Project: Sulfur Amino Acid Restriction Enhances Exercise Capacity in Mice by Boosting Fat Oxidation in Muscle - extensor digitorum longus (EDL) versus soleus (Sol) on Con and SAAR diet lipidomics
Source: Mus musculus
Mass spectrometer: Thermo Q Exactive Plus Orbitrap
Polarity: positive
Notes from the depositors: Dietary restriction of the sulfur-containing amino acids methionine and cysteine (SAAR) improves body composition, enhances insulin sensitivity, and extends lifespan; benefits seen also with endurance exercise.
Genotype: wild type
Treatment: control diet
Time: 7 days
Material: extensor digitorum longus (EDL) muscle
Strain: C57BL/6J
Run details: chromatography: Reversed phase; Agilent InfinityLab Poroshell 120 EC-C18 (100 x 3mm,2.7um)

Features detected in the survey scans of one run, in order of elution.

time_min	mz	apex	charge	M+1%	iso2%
6.70	646.416	4.7e5	-	-	-
6.70	704.422	4.6e5	-	-	-
6.70	390.212	4.4e5	-	-	-
6.70	798.448	4.3e5	-	-	-
6.70	710.432	4.3e5	-	-	-
6.70	692.422	4.3e5	-	-	-
6.70	761.393	4.3e5	-	-	-
6.70	660.395	4.2e5	-	-	-
6.70	454.264	4.2e5	-	-	-
6.70	410.326	4.0e5	-	-	-
6.70	782.454	4.0e5	-	-	-
6.70	754.458	3.8e5	-	-	-
6.72	442.316	2.1e6	1	27	-
6.72	516.317	1.3e6	-	-	-
6.72	430.316	1.1e6	-	-	-
6.72	696.416	9.5e5	1	37	-
6.72	309.170	9.0e5	-	-	-
6.72	398.326	8.8e5	-	-	-
6.72	329.174	8.6e5	-	-	-
6.72	468.332	8.2e5	-	-	-
6.72	456.295	8.0e5	-	-	-
6.72	326.196	5.8e5	-	-	-
6.72	399.141	5.1e5	-	-	-
6.72	900.480	4.8e5	-	-	-
6.72	569.336	4.4e5	-	-	-
6.72	706.401	4.3e5	-	-	-
6.72	688.427	4.3e5	-	-	-
6.72	960.537	4.0e5	-	-	-
6.72	824.464	4.0e5	-	-	-
6.75	325.237	1.6e6	-	-	-
6.75	664.390	1.3e6	-	-	-
6.75	754.422	1.2e6	1	40	-
6.75	251.128	1.0e6	-	-	-
6.75	311.221	8.4e5	-	-	-
6.75	844.454	8.2e5	1	45	-
6.75	740.407	7.9e5	-	-	-
6.75	678.370	7.8e5	-	-	-
6.75	592.333	7.8e5	-	-	-
6.75	590.390	7.1e5	-	-	-
6.75	826.443	6.9e5	-	-	-
6.75	604.333	6.1e5	-	-	-
6.75	616.406	5.6e5	-	-	-
6.75	720.416	5.3e5	-	-	-
6.75	794.453	5.2e5	-	-	-
6.75	616.463	4.9e5	-	-	-
6.75	829.463	4.7e5	-	-	-
6.75	681.389	4.6e5	-	-	-
6.75	639.342	4.3e5	-	-	-
6.75	391.209	4.0e5	-	-	-
6.75	570.364	3.5e5	-	-	-
6.77	722.432	1.6e6	1	33	-
6.77	622.343	1.5e6	-	-	-
6.77	696.380	1.4e6	1	34	-
6.77	645.309	1.3e6	1	32	-
6.77	770.417	1.2e6	1	36	-
6.77	532.312	1.2e6	-	-	-
6.77	458.275	1.1e6	-	-	-
6.77	339.253	1.0e6	-	-	-
6.77	369.227	1.0e6	-	-	-
6.77	625.363	9.8e5	-	-	-
6.77	756.401	9.6e5	-	-	-
6.77	666.370	9.3e5	-	-	-
6.77	316.248	9.2e5	-	-	-
6.77	279.195	8.8e5	-	-	-
6.77	768.401	8.5e5	-	-	-
6.77	706.437	8.2e5	-	-	-
6.77	380.227	6.8e5	-	-	-
6.77	624.323	6.8e5	-	-	-
6.77	810.448	6.7e5	-	-	-
6.77	724.412	6.2e5	-	-	-
6.77	620.328	5.8e5	-	-	-
6.77	349.201	5.6e5	-	-	-
6.77	425.253	5.4e5	-	-	-
6.77	766.422	5.2e5	-	-	-
6.77	792.365	5.2e5	-	-	-
6.77	620.400	5.2e5	-	-	-
6.77	419.241	5.1e5	-	-	-
6.77	722.396	4.9e5	-	-	-
6.77	365.232	4.8e5	-	-	-
6.77	752.443	4.8e5	-	-	-
6.77	690.442	4.2e5	-	-	-
6.77	739.431	3.8e5	-	-	-
6.77	356.279	3.6e5	-	-	-
6.77	738.391	3.5e5	-	-	-
6.77	257.153	3.4e5	-	-	-
6.77	748.448	3.3e5	-	-	-
6.79	320.206	1.6e6	-	-	-
6.79	412.342	1.4e6	-	-	-
6.79	668.385	9.3e5	-	-	-
6.79	812.464	7.9e5	-	-	-
6.79	694.401	7.7e5	-	-	-
6.79	736.412	6.7e5	-	-	-
6.79	353.232	6.2e5	-	-	-
6.79	555.278	5.8e5	-	-	-
6.79	886.501	5.7e5	-	-	-
6.79	386.326	5.5e5	-	-	-
6.79	331.154	5.4e5	-	-	-
6.79	976.533	5.3e5	-	-	-
6.79	512.358	4.9e5	-	-	-
6.79	418.222	4.8e5	-	-	-
6.79	750.427	4.4e5	-	-	-
6.79	602.390	4.1e5	-	-	-
6.82	680.385	1.4e6	-	-	-
6.82	902.496	8.3e5	1	52	-
6.82	281.211	8.0e5	-	-	-
6.82	511.295	4.4e5	-	-	-
6.82	363.221	4.1e5	-	-	-
6.82	441.225	3.5e5	-	-	-
6.84	323.221	1.7e6	-	-	-
6.84	682.365	1.0e6	-	-	-
6.84	255.123	8.8e5	-	-	-
6.84	333.167	8.3e5	-	-	-
6.84	410.275	5.1e5	-	-	-
6.84	410.290	4.2e5	-	-	-
6.84	778.458	4.2e5	-	-	-
6.84	838.480	3.5e5	-	-	-
6.86	458.311	1.8e6	1	26	-
6.86	632.400	9.5e5	-	-	-
6.86	764.443	4.3e5	-	-	-
6.86	734.432	4.0e5	-	-	-
6.86	438.321	3.6e5	-	-	-
6.86	559.368	3.0e5	-	-	-
6.89	648.396	1.8e6	-	-	-
6.89	484.327	1.0e6	-	-	-
6.89	571.273	7.7e5	-	-	-
6.89	514.374	5.6e5	-	-	-
6.89	604.406	4.0e5	-	-	-
6.89	854.475	3.5e5	-	-	-
6.89	630.421	3.3e5	-	-	-
6.89	577.378	3.0e5	-	-	-
6.91	344.279	1.7e6	-	-	-
6.91	265.216	1.5e6	1	22	-
6.91	532.348	1.5e6	1	30	-
6.91	272.128	1.3e6	-	-	-
6.91	622.380	1.3e6	1	31	-
6.91	828.459	1.1e6	-	-	-
6.91	594.349	1.1e6	1	27	-
6.91	267.195	1.1e6	-	-	-
6.91	606.385	1.1e6	-	-	-
6.91	293.211	8.9e5	-	-	-
6.91	694.364	7.7e5	-	-	-
6.91	361.201	6.6e5	-	-	-
6.91	368.279	6.6e5	-	-	-
6.91	686.396	4.6e5	-	-	-
6.91	868.490	4.4e5	-	-	-
6.91	481.241	3.8e5	-	-	-
6.91	833.415	3.3e5	-	-	-
6.91	407.204	3.0e5	-	-	-
6.91	591.358	2.9e5	-	-	-
6.93	558.364	1.1e6	-	-	-
6.93	351.216	1.0e6	-	-	-
6.93	311.200	9.1e5	-	-	-
6.93	546.364	8.4e5	-	-	-
6.93	251.200	8.3e5	-	-	-
6.93	303.195	6.7e5	-	-	-
6.93	263.200	6.4e5	-	-	-
6.93	674.505	6.3e5	-	-	-
6.93	269.175	6.1e5	-	-	-
6.93	289.180	5.3e5	-	-	-
6.93	550.287	5.1e5	-	-	-
6.93	367.248	4.8e5	-	-	-
6.93	526.374	4.4e5	-	-	-
6.93	381.263	4.3e5	-	-	-
6.93	944.507	3.5e5	-	-	-
6.93	556.348	3.4e5	-	-	-
6.93	540.390	3.3e5	-	-	-
6.93	618.422	3.2e5	-	-	-
6.93	578.390	3.0e5	-	-	-
6.93	253.143	2.8e5	-	-	-
6.93	866.475	2.7e5	-	-	-
6.96	335.221	1.3e6	-	-	-
6.96	283.226	5.9e5	-	-	-
6.96	454.353	5.7e5	-	-	-
6.96	649.399	5.5e5	-	-	-
6.96	664.427	4.5e5	-	-	-
6.96	694.438	3.5e5	-	-	-
6.96	852.496	3.5e5	-	-	-
6.96	776.443	3.0e5	-	-	-
6.96	588.411	2.9e5	-	-	-
6.98	404.264	2.1e6	1	19	-
6.98	612.359	5.6e5	-	-	-
6.98	378.248	4.2e5	-	-	-
6.98	369.263	4.2e5	-	-	-
6.98	419.284	3.8e5	-	-	-
6.98	437.258	3.5e5	-	-	-
6.98	327.180	3.4e5	-	-	-
6.98	942.527	3.2e5	-	-	-
6.98	279.159	2.6e5	-	-	-
7.00	544.385	4.9e5	-	-	-
7.00	489.225	4.6e5	-	-	-
7.00	355.248	4.5e5	-	-	-
7.00	478.280	4.4e5	-	-	-
7.00	368.316	4.3e5	-	-	-
7.00	452.337	3.9e5	-	-	-
7.03	383.279	9.2e5	-	-	-
7.03	456.368	7.8e5	-	-	-
7.03	414.228	5.4e5	-	-	-
7.03	556.384	5.2e5	-	-	-
7.03	574.395	4.9e5	-	-	-
7.03	482.384	4.9e5	-	-	-
7.03	426.285	4.2e5	-	-	-
7.03	255.159	3.6e5	-	-	-
7.03	836.500	3.3e5	-	-	-
7.03	347.185	3.0e5	-	-	-
7.03	648.432	3.0e5	-	-	-
7.03	500.395	2.4e5	-	-	-
7.05	320.207	1.9e6	-	-	-
7.05	608.328	9.5e5	-	-	-
7.05	428.337	8.5e5	-	-	-
7.05	474.342	7.6e5	-	-	-
7.05	732.547	7.1e5	1	38	-
7.05	388.305	5.7e5	-	-	-
7.05	409.258	4.6e5	-	-	-
7.05	468.368	4.5e5	-	-	-
7.05	870.470	4.2e5	-	-	-
7.05	480.317	2.6e5	-	-	-
7.07	458.181	9.8e5	-	-	-
7.07	500.358	8.1e5	-	-	-
7.07	530.369	5.7e5	-	-	-
7.07	259.133	4.3e5	-	-	-
7.07	430.259	3.9e5	-	-	-
7.07	570.349	3.3e5	-	-	-
7.07	496.363	3.0e5	-	-	-
7.07	441.154	2.9e5	-	-	-
7.07	363.157	2.6e5	-	-	-
7.10	375.206	1.9e6	-	-	-
7.10	360.238	1.4e6	-	-	-
7.10	389.186	1.3e6	-	-	-
7.10	574.359	1.1e6	1	27	-
7.10	477.336	7.0e5	-	-	-
7.10	351.253	5.1e5	-	-	-
7.10	263.164	4.8e5	-	-	-
7.10	570.400	3.2e5	-	-	-
7.10	514.301	3.0e5	-	-	-
7.12	271.169	1.2e6	-	-	-
7.12	281.174	9.6e5	-	-	-
7.12	960.502	3.0e5	-	-	-
7.12	501.325	3.0e5	-	-	-
7.12	584.416	2.6e5	-	-	-
7.12	820.506	2.3e5	-	-	-
7.14	271.205	1.8e6	1	19	-
7.14	342.300	9.2e5	-	-	-
7.14	259.169	8.3e5	-	-	-
7.14	344.243	7.6e5	-	-	-
7.14	570.379	6.6e5	-	-	-
7.14	309.148	5.0e5	-	-	-
7.14	267.122	5.0e5	-	-	-
7.14	497.236	3.7e5	-	-	-
7.14	554.354	2.9e5	-	-	-
7.14	451.274	2.8e5	-	-	-
7.14	341.195	2.7e5	-	-	-
7.14	263.127	2.7e5	-	-	-
7.16	322.237	1.8e6	1	25	-
7.16	315.135	1.4e6	-	-	-
7.16	790.588	9.4e5	1	42	-
7.16	352.248	8.3e5	-	-	-
7.16	317.324	7.8e5	-	-	-
7.16	334.310	6.7e5	-	-	-
7.16	796.433	4.4e5	-	-	-
7.16	398.363	2.6e5	-	-	-
7.19	396.347	1.2e6	-	-	-
7.19	279.191	1.0e6	-	-	-
7.19	370.331	9.6e5	-	-	-
7.19	261.221	8.1e5	-	-	-
7.19	298.347	7.8e5	-	-	-
7.19	309.242	7.6e5	-	-	-
7.19	496.312	4.8e5	-	-	-
7.19	558.400	4.2e5	-	-	-
7.19	888.599	4.1e5	2	80	-
7.19	465.246	3.0e5	-	-	-
7.19	614.426	2.7e5	-	-	-
7.19	381.164	2.4e5	-	-	-
7.21	285.185	1.7e6	-	-	-
7.21	267.174	1.7e6	1	21	-
7.21	343.190	1.6e6	-	-	-
7.21	305.211	1.1e6	-	-	-
7.21	384.347	5.2e5	-	-	-
7.21	304.284	4.7e5	-	-	-
7.21	866.586	3.2e5	2	102	-
7.21	910.613	3.0e5	-	-	-
7.23	363.206	8.3e5	-	-	-
7.23	365.268	6.4e5	-	-	-
7.23	886.464	3.4e5	-	-	-
7.23	822.560	3.4e5	-	-	-
7.23	393.263	2.9e5	-	-	-
7.23	425.289	2.8e5	-	-	-
7.23	344.279	2.6e5	-	-	-
7.23	408.311	2.6e5	-	-	-
7.23	618.421	2.6e5	-	-	-
7.26	484.254	1.4e6	1	31	-
7.26	311.200	1.4e6	-	-	-
7.26	283.169	1.4e6	1	19	-
7.26	558.421	4.9e5	-	-	-
7.26	341.268	4.4e5	-	-	-
7.26	384.253	4.2e5	-	-	-
7.26	259.205	4.2e5	-	-	-
7.26	265.158	3.6e5	-	-	-
7.26	762.464	3.5e5	-	-	-
7.26	410.269	3.4e5	-	-	-
7.26	844.573	3.4e5	2	98	-
7.26	800.548	3.3e5	-	-	-
7.26	778.534	3.2e5	-	-	-
7.26	434.326	2.6e5	-	-	-
7.26	598.395	2.6e5	-	-	-
7.28	253.180	1.4e6	-	-	-
7.28	307.227	1.4e6	1	20	-
7.28	414.321	1.2e6	1	21	-
7.28	291.195	7.0e5	-	-	-
7.28	357.203	4.0e5	-	-	-
7.28	406.280	3.2e5	-	-	-
7.28	341.175	2.6e5	-	-	-
7.28	272.295	2.5e5	-	-	-
7.28	572.416	2.5e5	-	-	-
7.28	562.395	2.5e5	-	-	-
7.28	664.427	2.4e5	-	-	-
7.30	313.216	1.5e6	1	24	-
7.30	269.165	7.6e5	-	-	-
7.30	848.630	7.1e5	1	41	-
7.30	514.395	6.1e5	-	-	-
7.30	528.390	4.1e5	-	-	-
7.30	586.395	3.9e5	-	-	-
7.30	411.274	3.5e5	-	-	-
7.30	600.411	3.3e5	-	-	-
7.30	452.373	3.3e5	-	-	-
7.30	327.253	3.2e5	-	-	-
7.30	510.379	2.6e5	-	-	-
7.30	524.395	2.5e5	-	-	-
7.30	554.405	2.2e5	-	-	-
7.33	293.247	2.0e6	1	18	-
7.33	396.311	1.6e6	1	22	-
7.33	251.164	1.4e6	1	17	-
7.33	423.214	1.1e6	1	23	-
7.33	484.363	6.8e5	-	-	-
7.33	422.275	6.6e5	-	-	-
7.33	281.190	6.3e5	-	-	-
7.33	542.405	3.9e5	-	-	-
7.33	724.449	3.3e5	-	-	-
7.33	411.310	3.2e5	-	-	-
7.33	395.279	3.0e5	-	-	-
7.33	540.353	2.8e5	-	-	-
7.33	401.217	2.7e5	-	-	-
7.33	462.342	2.6e5	-	-	-
7.33	570.437	2.4e5	-	-	-
7.33	588.338	2.3e5	-	-	-
7.33	446.290	2.2e5	-	-	-
7.35	367.284	1.3e6	1	23	-
7.35	381.300	1.1e6	-	-	-
7.35	470.369	8.7e5	-	-	-
7.35	363.170	8.5e5	-	-	-
7.35	353.268	8.2e5	-	-	-
7.35	440.373	7.3e5	-	-	-
7.35	379.284	6.1e5	-	-	-
7.35	384.310	6.0e5	-	-	-
7.35	512.416	5.4e5	-	-	-
7.35	556.442	4.5e5	-	-	-
7.35	325.180	4.4e5	-	-	-
7.35	349.237	4.2e5	-	-	-
7.35	812.428	4.1e5	-	-	-
7.35	512.395	3.8e5	-	-	-
7.35	660.353	3.6e5	-	-	-
7.35	462.269	3.4e5	-	-	-
7.35	600.468	3.3e5	-	-	-
7.35	674.448	2.5e5	-	-	-
7.37	382.295	2.1e6	1	20	-
7.37	310.201	2.0e6	1	17	-
7.37	410.326	1.9e6	1	25	-
7.37	394.331	1.2e6	1	23	-
7.37	361.235	1.1e6	-	-	-
7.37	695.450	8.3e5	1	47	-
7.37	424.342	8.0e5	-	-	-
7.37	426.357	7.7e5	-	-	-
7.37	448.269	7.2e5	-	-	-
7.37	468.390	5.9e5	-	-	-
7.37	420.347	5.7e5	-	-	-
7.37	498.379	4.7e5	-	-	-
7.37	279.196	4.5e5	-	-	-
7.37	369.300	4.5e5	-	-	-
7.37	422.363	3.9e5	-	-	-
7.37	366.300	3.5e5	-	-	-
7.37	452.337	3.4e5	-	-	-
7.37	380.316	3.3e5	-	-	-
7.37	466.389	3.0e5	-	-	-
7.37	704.515	2.7e5	-	-	-
7.37	516.390	2.7e5	-	-	-
7.37	467.300	2.6e5	-	-	-
7.37	598.432	2.2e5	-	-	-
7.37	722.469	2.2e5	-	-	-
7.40	339.253	1.7e6	1	21	-
7.40	454.389	1.4e6	1	31	-
7.40	438.358	1.1e6	1	27	-
7.40	426.342	9.8e5	-	-	-
7.40	408.347	9.4e5	-	-	-
7.40	412.342	9.0e5	-	-	-
7.40	261.149	7.8e5	-	-	-
7.40	426.321	7.3e5	-	-	-
7.40	431.243	6.3e5	-	-	-
7.40	906.673	5.4e5	1	43	-
7.40	424.363	4.3e5	-	-	-
7.40	380.337	3.0e5	-	-	-
7.40	556.421	3.0e5	-	-	-
